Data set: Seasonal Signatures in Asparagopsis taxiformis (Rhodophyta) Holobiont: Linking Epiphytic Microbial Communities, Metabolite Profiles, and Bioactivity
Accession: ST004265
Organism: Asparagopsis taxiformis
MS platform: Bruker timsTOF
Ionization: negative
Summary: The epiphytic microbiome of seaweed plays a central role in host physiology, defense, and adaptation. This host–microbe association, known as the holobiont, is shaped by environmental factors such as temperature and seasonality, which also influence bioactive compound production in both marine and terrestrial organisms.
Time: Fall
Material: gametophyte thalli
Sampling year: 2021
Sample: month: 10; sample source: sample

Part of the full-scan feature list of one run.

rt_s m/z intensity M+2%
611 328.2858 4.8e3 -
611 963.6249 3.8e3 -
611 345.2812 2.2e3 -
613 607.2622 3.4e3 -
613 734.3085 2.7e3 -
613 555.2667 2.6e3 -
613 442.2652 2.3e3 -
615 310.2755 2.0e4 -
615 405.2862 8.2e3 -
615 361.0672 4.4e3 -
616 311.2958 1.1e4 -
616 351.2030 4.3e3 -
618 389.3092 2.4e5 6
618 393.3735 4.0e3 -
620 375.2936 9.4e4 -
620 407.3525 6.2e3 -
620 733.4682 4.0e3 -
620 680.5947 3.8e3 -
620 818.3074 3.6e3 -
620 670.5650 2.2e3 -
622 451.2930 1.3e4 -
622 832.3233 5.4e3 -
622 529.2856 4.4e3 -
622 332.2953 4.0e3 -
622 702.3299 3.8e3 -
622 459.3274 3.5e3 -
622 694.6098 3.2e3 -
622 527.2870 3.0e3 -
622 214.8350 3.0e3 -
622 551.3329 3.0e3 -
622 553.3302 2.5e3 -
622 536.3831 2.2e3 -
622 537.3155 2.2e3 -
624 686.3082 1.1e5 -
624 700.3240 6.1e4 -
624 405.0367 3.4e3 -
624 665.5360 3.4e3 -
624 749.4620 2.9e3 -
624 678.2779 2.8e3 -
626 297.2801 2.5e4 -
626 140.9864 1.1e4 -
628 520.3929 1.1e5 -
628 655.4218 6.5e3 -
628 549.3833 6.4e3 -
628 605.4217 2.4e3 -
630 915.5983 1.3e4 22
630 663.4876 7.0e3 -
630 216.8331 4.7e3 -
630 297.0472 4.0e3 -
630 751.4774 3.4e3 -
630 1207.7636 2.2e3 -
633 329.2883 1.4e5 6
633 837.5727 1.3e4 19
633 668.3181 1.2e4 -
633 682.3329 7.8e3 -
633 813.5276 6.1e3 43
633 182.9888 4.0e3 -
633 218.8310 3.3e3 -
633 344.2801 2.9e3 -
635 823.5564 8.7e3 14
637 761.5430 4.9e3 -
637 328.2858 3.6e3 -
637 349.2057 3.5e3 -
637 747.5275 3.2e3 -
639 734.3087 3.7e3 -
639 491.3740 2.6e3 -
639 607.1962 2.3e3 -
641 519.3906 2.9e5 -
641 521.3916 3.6e4 6
641 112.9857 2.1e4 -
641 326.2706 1.4e4 -
641 471.4053 8.0e3 -
641 140.9383 4.5e3 -
641 725.5208 4.2e3 -
641 282.2808 3.9e3 -
641 365.2845 3.5e3 -
641 711.5043 3.2e3 -
641 736.2895 3.1e3 -
641 124.9913 2.3e3 -
643 687.5781 1.2e5 24
643 579.3574 2.3e4 -
643 831.6746 8.2e3 34
643 547.4218 8.2e3 20
643 130.9442 5.2e3 -
643 311.2960 4.9e3 -
643 409.3113 4.6e3 -
643 732.2938 3.9e3 -
643 613.3291 3.0e3 -
643 978.6440 2.2e3 -
645 451.3794 2.5e4 -
645 786.6717 2.2e4 16
645 619.4831 2.1e4 12
645 715.6093 1.3e4 -
645 403.3245 3.8e3 -
645 515.2814 3.2e3 -
645 773.6328 2.7e3 -
645 174.8410 2.3e3 -
647 617.4821 1.0e5 -
647 654.3021 2.8e4 -
647 162.9825 9.5e3 -
